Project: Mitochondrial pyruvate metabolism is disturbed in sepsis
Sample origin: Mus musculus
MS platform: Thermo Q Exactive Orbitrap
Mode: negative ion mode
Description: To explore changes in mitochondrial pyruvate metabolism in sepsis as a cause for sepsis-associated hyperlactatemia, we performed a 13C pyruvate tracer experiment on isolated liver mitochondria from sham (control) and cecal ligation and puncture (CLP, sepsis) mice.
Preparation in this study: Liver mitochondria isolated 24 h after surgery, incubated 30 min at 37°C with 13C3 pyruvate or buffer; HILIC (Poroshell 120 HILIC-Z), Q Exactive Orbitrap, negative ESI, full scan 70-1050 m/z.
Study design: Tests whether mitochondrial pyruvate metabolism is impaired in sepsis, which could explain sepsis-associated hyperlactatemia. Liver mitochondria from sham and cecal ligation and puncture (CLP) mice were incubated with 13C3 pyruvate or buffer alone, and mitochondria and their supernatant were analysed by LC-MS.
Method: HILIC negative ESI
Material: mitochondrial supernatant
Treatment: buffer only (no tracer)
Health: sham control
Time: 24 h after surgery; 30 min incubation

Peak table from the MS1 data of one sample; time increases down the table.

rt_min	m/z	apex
10.08	125.024	5.2e5
10.09	167.032	4.3e5
10.12	201.957	4.5e5
10.13	169.051	4.7e5
10.16	100.040	5.2e5
10.16	198.905	4.9e5
10.18	201.904	5.0e5
10.18	229.069	4.1e5
10.19	146.966	6.3e5
10.23	199.058	8.1e5
10.25	159.894	1.0e6
10.28	125.024	3.6e5
10.29	146.966	8.7e5
10.31	147.030	5.1e5
10.32	155.035	3.3e5
10.33	188.017	7.8e5
10.37	90.019	6.0e5
10.39	176.909	4.9e5
10.40	118.059	4.2e5
10.42	143.991	2.2e6
10.42	146.966	9.3e5
10.44	240.124	3.3e5
10.50	147.030	5.5e5
10.50	232.118	3.7e5
10.53	174.908	3.6e5
10.55	146.966	1.0e6
10.56	86.061	8.2e5
10.59	146.966	1.2e6
10.60	234.134	2.0e6
10.60	141.019	5.4e5
10.67	155.035	3.6e5
10.69	240.123	3.1e5
10.70	100.934	7.9e6
10.70	171.986	2.0e6
10.71	117.056	7.2e6
10.71	161.914	1.5e6
10.73	186.150	3.8e5
10.74	169.050	4.1e5
10.81	146.966	9.6e5
10.81	89.013	3.5e5
10.86	262.129	3.7e5
10.87	117.056	7.2e6
10.87	205.071	1.4e6
10.87	146.966	1.2e6
10.87	182.996	5.5e5
10.88	155.002	1.0e7
10.88	169.012	6.1e6
10.88	197.006	2.4e6
10.88	124.984	4.3e5
10.90	240.124	3.3e5
10.91	155.035	3.9e5
11.00	155.002	9.2e6
11.01	147.030	5.1e5
11.01	158.893	4.4e5
11.06	147.030	4.1e5
11.07	240.123	3.4e5
11.11	146.966	8.1e5
11.13	155.035	5.5e5
11.15	158.893	3.8e5
11.16	418.225	3.7e5
11.17	155.002	9.4e6
11.22	155.035	5.2e5
11.23	240.123	3.7e5
11.24	390.230	1.2e6
11.25	155.002	9.6e6
11.26	158.893	4.0e5
11.27	147.030	4.0e5
11.32	240.123	4.0e5
11.35	286.089	3.1e5
11.36	147.030	4.3e5
11.40	205.091	1.4e6
11.40	174.019	4.6e5
11.42	158.893	3.5e5
11.43	240.123	3.8e5
11.45	155.035	5.3e5
11.48	133.051	2.4e6
11.48	147.030	5.1e5
11.50	88.004	6.2e5
11.50	167.091	3.0e5
11.51	155.002	1.0e7
11.51	158.046	1.2e6
11.52	240.123	4.6e5
11.55	212.075	8.4e6
11.55	158.893	3.4e5
11.58	133.924	4.2e5
11.58	153.019	3.5e5
11.59	240.048	3.5e5
11.60	147.030	4.0e5
11.65	100.934	8.6e6
11.65	214.071	3.1e5
11.69	155.002	1.0e7
11.69	115.040	5.1e6
11.69	203.056	3.1e6
11.69	166.087	3.0e6
11.69	142.051	2.1e6
11.69	156.066	1.5e6
11.69	153.056	9.2e5
11.69	227.041	7.3e5
11.69	240.123	5.4e5
11.69	170.046	3.2e5
11.70	114.020	7.1e5
11.70	171.085	3.0e5
11.74	147.030	4.1e5
11.74	240.123	4.0e5
11.75	116.921	3.7e6
11.75	160.061	1.5e6
11.75	126.056	5.3e5
11.75	185.065	4.0e5
11.76	214.071	3.4e5
11.78	240.123	4.0e5
11.81	184.061	3.9e6
11.81	116.035	9.1e5
11.81	155.035	8.2e5
11.82	158.893	3.1e5
11.83	111.045	4.6e5
11.84	139.040	3.7e5
11.84	216.160	3.1e5
11.86	352.156	6.5e6
11.87	211.022	7.7e5
11.87	224.092	4.5e5
11.87	154.051	3.0e5
11.88	147.030	4.0e5
11.89	233.102	6.3e5
11.94	158.893	3.7e5
11.95	185.045	1.0e6
11.95	186.002	3.5e5
11.96	155.002	8.5e6
11.96	200.165	2.2e6
11.97	129.056	3.9e6
11.97	153.056	1.0e6
11.97	123.045	6.5e5
11.97	350.162	3.8e5
11.97	227.053	3.0e5
11.98	189.040	3.0e5
11.99	214.071	3.6e5
12.03	147.030	4.1e5
12.04	153.056	8.2e5
12.04	246.134	4.2e5
12.05	200.056	4.2e5
12.07	153.056	8.5e5
12.08	147.030	4.5e5
12.10	170.082	3.3e6
12.10	109.066	4.3e5
12.12	214.071	4.7e5
12.14	353.156	4.2e5
12.16	153.056	7.7e5
12.17	214.071	4.6e5
12.20	218.103	3.7e6
12.20	188.064	3.0e5
12.21	100.934	8.7e6
12.21	265.029	4.4e5
12.22	147.030	3.5e5
12.25	220.082	1.0e6
12.27	219.106	3.5e5
12.27	184.031	3.0e5
12.28	100.934	8.8e6
12.29	99.045	1.1e6
12.29	197.012	4.3e5
12.29	147.030	3.8e5
12.30	234.098	2.4e6
12.31	225.037	8.8e5
12.31	432.241	3.2e5
12.32	102.028	3.2e6
12.32	353.160	8.7e5
12.32	171.030	4.4e5
12.33	183.027	4.6e6
12.33	187.061	3.5e6
12.33	139.040	3.7e5
12.33	344.169	3.2e5
12.36	147.030	4.1e5
12.39	141.019	4.9e5
12.39	158.893	3.6e5
12.41	230.103	5.2e5
12.44	218.139	7.8e6
12.44	147.030	4.9e5
12.46	114.092	2.3e6
12.46	147.066	1.9e6
12.46	171.030	3.8e5
12.47	211.058	3.7e5
12.48	139.040	3.4e5
12.50	147.030	4.3e5
12.52	346.054	3.0e5
12.54	171.030	3.8e5
12.55	219.143	8.5e5
12.56	154.015	2.5e6
12.56	139.040	3.2e5
12.57	389.243	4.2e5
12.59	147.030	4.3e5
12.60	155.002	8.3e6
12.60	113.024	4.0e6
12.60	189.077	1.6e6
12.60	212.056	5.5e5
12.60	214.071	4.5e5
12.62	112.040	4.8e5
12.65	172.061	4.8e5
12.65	139.040	3.3e5
12.68	280.158	3.4e5
12.69	139.040	4.1e5
12.69	141.019	3.5e5
12.70	194.118	3.6e5
12.70	226.072	3.6e5
12.72	103.040	8.7e6
12.72	155.002	8.2e6
12.72	157.051	9.4e5
12.75	316.138	5.5e5
12.76	139.040	3.7e5
12.77	100.934	7.9e6
12.77	141.056	2.6e6
12.77	210.077	5.9e5
12.77	158.893	3.2e5
12.77	259.165	3.1e5
12.78	198.077	9.6e5
12.78	140.072	3.2e5
12.82	171.030	4.0e5
12.84	139.040	4.2e5
12.85	115.004	1.1e6
12.85	183.033	4.7e5
12.89	144.067	2.5e6
12.91	141.019	4.4e5
12.91	147.030	6.7e5
12.91	130.059	3.6e5
12.93	100.934	7.9e6
12.93	246.170	4.4e5
12.94	135.045	4.8e5
12.95	302.159	1.0e6
12.95	228.087	5.4e5
12.95	284.113	3.2e5
12.96	171.030	3.9e5
12.98	129.056	5.4e6
12.98	169.048	3.6e6
12.98	242.139	3.1e6
12.98	186.077	1.6e6
12.98	168.066	1.0e6
12.98	158.893	3.7e5
12.99	139.040	4.5e5
13.05	171.030	5.1e5
13.05	173.101	4.8e5
13.06	141.056	2.5e6
13.06	139.040	3.7e5
13.09	230.175	9.2e5
13.09	174.077	3.4e5
13.13	171.030	4.3e5
13.13	83.050	4.0e5
13.14	155.002	8.5e6
13.14	318.154	3.6e5
13.15	169.017	1.4e6
13.15	147.030	9.5e5
13.15	139.040	4.3e5
13.15	244.082	3.0e5
13.16	125.061	1.4e6
13.16	182.046	4.9e5
13.17	169.050	2.0e6
13.17	152.072	4.9e5
13.17	139.040	3.5e5
13.18	127.040	3.6e6
13.19	240.124	7.6e5
13.20	147.030	1.1e6
13.25	155.002	8.3e6
13.25	139.040	4.0e5
13.27	147.030	1.4e6
13.28	171.066	2.9e6
13.30	150.056	1.2e6
13.31	154.087	2.1e6
13.31	147.030	1.6e6
13.32	103.004	3.7e6
13.34	139.040	3.6e5
13.35	189.064	3.0e5
13.38	379.134	6.2e6
13.38	126.020	1.0e6
13.38	240.123	7.8e5
13.38	217.002	3.3e5
13.39	417.081	3.6e5
13.42	147.030	2.4e6
13.42	401.116	1.0e6
13.42	171.029	3.2e5
13.43	186.973	1.3e6
13.45	172.958	5.1e6
13.47	212.910	8.6e5
13.49	155.002	8.2e6
13.49	147.030	3.3e6
13.49	240.124	7.1e5
13.49	230.139	4.3e5
13.49	139.040	4.0e5
13.51	226.108	1.3e6
13.52	194.988	3.1e5
13.54	258.206	4.3e5
13.54	433.054	4.2e5
13.55	133.014	8.2e6
13.55	240.124	7.5e5
13.59	240.087	4.4e5
13.60	133.014	1.0e7
13.60	139.040	4.0e5
13.60	171.030	3.2e5
13.63	240.124	8.3e5
13.63	251.055	6.7e5
13.64	182.082	1.2e6
13.64	232.978	8.7e5
13.64	228.196	6.2e5
13.64	173.957	5.5e5
13.65	254.960	3.6e5
13.66	139.040	3.7e5
13.67	188.093	2.3e6
13.67	118.023	9.4e5
13.67	199.022	4.0e5
13.72	139.040	3.5e5
13.73	99.006	6.4e5
13.74	191.092	1.4e6
13.75	274.165	1.1e6
13.76	154.947	1.1e6
13.76	271.202	5.1e5
13.77	141.019	3.0e5
13.78	172.958	5.3e6
13.79	182.118	6.6e5
13.82	143.071	5.2e6
13.82	270.097	5.2e5
13.87	179.035	4.7e5
13.88	161.082	1.7e6
13.89	240.123	7.9e5
13.89	164.072	4.0e5
13.90	155.002	8.0e6
13.90	108.996	1.7e6
13.90	214.108	8.7e5
13.91	128.072	5.8e5
13.92	199.007	3.3e5
13.93	210.113	7.7e5
13.96	155.002	7.6e6
13.96	211.028	3.2e5
13.97	197.043	3.7e6
13.97	158.082	3.5e6
13.97	252.123	8.2e5
13.97	210.040	5.3e5
13.97	144.075	3.7e5
13.97	279.045	3.1e5
13.98	312.144	4.4e5
13.98	223.084	4.0e5
13.98	263.212	3.6e5
13.99	341.242	1.5e6
13.99	166.051	6.4e5
14.02	130.023	4.2e5
14.03	198.046	3.2e5
14.06	240.123	6.3e5
14.06	253.068	4.3e5
14.06	215.017	3.0e5
14.09	115.038	4.4e5
14.11	206.118	4.1e5
14.12	131.035	6.6e6
14.12	129.019	6.5e6
14.14	215.184	8.9e5
14.15	254.103	2.9e6
14.19	214.181	7.1e6
14.19	272.149	3.5e5
14.21	129.092	1.1e6
14.22	163.025	3.3e5
14.22	225.113	3.1e5
14.24	130.087	6.9e5
14.27	342.246	3.4e5
14.28	85.066	5.1e5
14.32	188.056	4.1e6
14.33	161.045	3.6e6
14.35	96.960	6.9e6
14.35	189.060	3.4e5
14.35	98.956	3.1e5
14.36	270.134	7.3e5
14.37	149.009	5.2e5
14.38	286.165	8.2e5
14.38	97.066	6.1e5
14.40	264.962	4.1e5
14.40	216.909	3.7e5
14.43	118.999	7.5e5
14.44	227.936	3.2e5
14.45	242.176	6.3e5
14.46	166.996	2.8e6
14.47	227.017	4.1e5
14.48	244.939	9.0e5
14.48	260.149	6.2e5
14.48	248.998	3.7e5
14.48	200.949	4.0e5
14.49	155.035	3.5e5
14.51	256.991	3.3e5
14.53	243.050	4.2e5
14.54	201.077	1.1e6
14.55	256.118	9.5e5
14.55	299.920	4.5e5
14.56	276.965	3.3e5
14.57	174.085	5.4e5
14.60	203.112	3.0e6
14.61	147.030	3.3e6
14.61	141.056	2.7e6
14.61	124.040	7.2e5
14.62	131.071	1.3e6
14.62	175.061	4.1e5
14.62	236.129	3.6e5
14.65	191.020	5.3e5
14.67	173.009	5.1e5
14.67	155.035	4.1e5
14.68	240.124	7.3e5
14.70	147.030	2.8e6
14.72	227.148	4.1e5
14.72	155.035	3.7e5
14.74	153.056	1.4e6
